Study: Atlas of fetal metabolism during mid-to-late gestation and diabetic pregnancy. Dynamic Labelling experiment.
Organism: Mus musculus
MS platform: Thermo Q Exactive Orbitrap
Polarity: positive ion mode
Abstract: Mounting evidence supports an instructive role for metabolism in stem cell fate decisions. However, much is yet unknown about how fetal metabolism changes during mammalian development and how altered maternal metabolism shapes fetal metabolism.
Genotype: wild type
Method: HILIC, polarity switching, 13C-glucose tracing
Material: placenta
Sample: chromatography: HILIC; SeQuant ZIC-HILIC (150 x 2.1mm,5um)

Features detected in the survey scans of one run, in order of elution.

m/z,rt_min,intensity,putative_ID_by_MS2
491.3031,4.81,1.3e6,
352.2425,4.81,3.6e5,
236.1616,4.81,3.3e5,
507.2771,4.81,2.4e5,
176.0911,4.81,1.3e5,
469.3208,4.81,1.1e5,
118.0905,4.87,3.9e6,
156.0415,4.87,1.5e6,
118.0930,4.87,8.4e5,
375.2275,4.87,9.0e4,
118.0826,4.91,4.5e6,
273.1199,4.91,1.2e6,
118.0991,4.91,5.7e5,
365.2264,4.91,1.4e5,
248.1482,5.02,6.4e6,CAR 4:0;O; C11H21NO5 [M+H]+
144.9270,5.02,3.1e5,
112.1121,5.07,4.4e6,C7H14N+
138.0545,5.13,7.9e6,C7H8NO2+
115.0502,5.13,7.0e5,
133.0605,5.13,5.0e5,
234.0761,5.13,3.1e5,
148.0963,5.13,2.2e5,
170.0919,5.18,2.0e6,C7H12N3O2+
72.0812,5.18,8.3e5,
166.0857,5.18,4.2e5,
162.1119,5.18,1.0e5,
204.0860,5.18,9.9e4,
88.0760,5.18,9.4e4,
104.0707,5.23,1.3e6,
112.0506,5.23,3.6e5,
124.0867,5.23,3.1e5,
282.0475,5.23,1.2e5,
212.0943,5.29,5.5e6,C7H18NO4S+
250.0499,5.29,8.3e5,C7H17KNO4S+
257.1460,5.29,1.8e5,
90.0553,5.29,1.5e5,
140.0677,5.29,1.1e5,
194.0839,5.29,1.1e5,
160.9008,5.34,2.3e5,
114.0914,5.34,1.4e5,
188.1275,5.40,2.4e5,
190.0119,5.40,2.0e5,
176.8747,5.40,1.1e5,
130.0860,5.46,5.8e5,C6H12NO2+
121.0315,5.46,1.3e5,
94.9298,5.46,1.3e5,
147.0436,5.46,1.2e5,
176.1276,5.51,1.1e6,C8H18NO3+
166.0718,5.51,3.7e5,
203.1384,5.51,1.4e5,
216.1222,5.51,1.1e5,
182.0806,5.57,2.4e6,C9H11NO3 [M+H]+
136.0753,5.57,1.3e6,C8H10NO+
165.0541,5.57,1.1e6,
123.0438,5.57,5.6e5,
119.0489,5.57,3.3e5,
166.0527,5.57,1.5e5,
189.1227,5.63,1.5e5,
240.1080,5.63,1.2e5,
118.0861,5.68,6.9e7,
204.1224,5.68,3.9e6,
119.0893,5.68,3.8e6,
235.1643,5.68,1.4e6,
144.1015,5.68,1.2e6,
70.0656,5.68,6.0e5,
158.1171,5.68,3.9e5,
248.1482,5.68,2.8e5,
192.1223,5.68,2.1e5,
138.0546,5.68,2.0e5,
116.0748,5.68,1.9e5,
137.0454,5.68,1.6e5,
257.1460,5.68,1.5e5,
116.0738,5.68,1.4e5,
169.0350,5.68,1.1e5,
218.1378,5.68,9.9e4,
156.0416,5.68,9.2e4,
112.8958,5.74,1.2e6,
152.0562,5.74,5.5e5,
114.8927,5.74,3.7e5,
284.0977,5.74,2.3e5,
140.0678,5.74,2.0e5,
116.0662,5.74,1.9e5,
132.1016,5.74,1.8e5,C6H14NO2+
96.9220,5.74,1.6e5,
247.0567,5.74,1.3e5,
116.0705,5.79,2.8e7,
117.0738,5.79,1.6e6,
322.0534,5.79,2.0e5,
160.0964,5.84,2.0e6,C7H14NO3+
146.0807,5.84,8.0e5,C6H12NO3+
100.0758,5.84,1.0e5,
282.1183,5.84,9.8e4,
143.0810,5.90,1.0e6,
262.1273,5.90,2.1e5,
259.0914,5.90,1.5e5,
152.0702,5.90,1.1e5,
175.1069,5.95,6.3e5,
190.1432,5.95,2.0e5,
231.1692,5.95,9.5e4,
144.9270,6.00,3.8e5,
162.1420,6.00,1.8e5,
162.1043,6.05,2.9e6,
160.9009,6.05,1.7e6,
162.1022,6.05,1.1e6,
162.1229,6.05,6.6e5,
160.1224,6.05,4.6e5,
314.7857,6.05,1.4e5,
78.9560,6.05,1.1e5,
176.8745,6.09,4.2e6,
162.0997,6.09,6.3e5,
162.1250,6.09,4.8e5,
160.1458,6.09,2.7e5,
298.8122,6.09,1.4e5,
162.1118,6.14,4.8e8,
160.1255,6.14,2.1e6,
120.0651,6.14,9.9e5,
178.8727,6.14,8.7e5,
348.0676,6.14,7.1e5,
274.0909,6.14,6.8e5,C11H16NO7+
310.1117,6.14,5.9e5,C11H20NO9+
292.1014,6.14,4.0e5,
200.0675,6.14,3.2e5,
232.8408,6.14,1.4e5,
574.0909,6.14,1.1e5,
162.1189,6.19,3.3e6,
162.1173,6.19,2.9e6,
321.2369,6.19,1.9e6,
160.1383,6.19,1.8e6,
163.1091,6.19,1.7e6,
323.2160,6.19,8.2e5,
160.1418,6.19,7.8e5,
102.0914,6.19,7.5e5,
103.0391,6.19,4.5e5,
195.9763,6.19,3.8e5,
128.0168,6.19,3.2e5,
319.2578,6.19,3.1e5,
85.0279,6.19,1.0e5,
85.0258,6.19,9.1e4,
120.0653,6.24,4.4e6,
160.1398,6.24,2.2e6,
160.1266,6.24,1.5e6,
108.0113,6.24,1.5e6,
102.0550,6.24,1.3e6,
161.1300,6.24,1.0e6,
74.0604,6.24,6.4e5,
101.0598,6.24,4.9e5,
162.0890,6.24,4.3e5,
160.1437,6.24,4.3e5,
160.1191,6.24,3.1e5,
165.1197,6.24,2.4e5,
160.1328,6.28,3.3e8,C8H18NO2+
146.1171,6.28,1.2e7,
251.0355,6.28,3.0e6,
148.0034,6.28,1.2e6,
288.9910,6.28,7.4e5,
348.9287,6.28,3.6e5,
126.0264,6.28,3.0e5,
167.0482,6.28,2.9e5,
110.0071,6.28,1.4e5,
83.0467,6.28,9.4e4,
126.0217,6.33,5.4e7,
201.9329,6.33,7.1e6,
163.9769,6.33,5.9e6,
364.9026,6.33,2.1e6,
185.9591,6.33,1.2e6,
414.0053,6.33,8.9e5,
451.9610,6.33,8.4e5,
326.9467,6.33,5.6e5,
366.8997,6.33,5.4e5,
489.9167,6.33,4.3e5,
527.8722,6.33,3.5e5,
127.0210,6.33,3.4e5,
253.0313,6.33,2.3e5,
127.0188,6.33,2.0e5,
165.9725,6.33,1.5e5,
473.9425,6.33,1.5e5,
350.9255,6.33,1.0e5,
250.0500,6.38,4.1e6,
144.1016,6.38,1.0e6,
257.8990,6.38,7.1e5,
96.9279,6.38,3.1e5,
241.9252,6.38,2.8e5,
413.0197,6.38,2.8e5,
420.8688,6.38,2.0e5,
259.8971,6.38,1.7e5,
160.9665,6.38,9.5e4,
118.0862,6.43,3.3e6,
160.9008,6.43,1.8e6,
178.8728,6.43,1.5e6,
276.1542,6.43,3.2e5,
100.0758,6.43,2.9e5,
339.8442,6.43,2.0e5,
234.9621,6.43,1.4e5,
87.0444,6.43,9.7e4,
395.8107,6.43,9.7e4,
156.0764,6.48,1.1e7,histidine; C6H9N3O2 [M+H]+
110.0713,6.48,3.0e6,
157.0735,6.48,1.1e5,
252.9501,6.54,7.2e5,
290.9058,6.54,2.3e5,
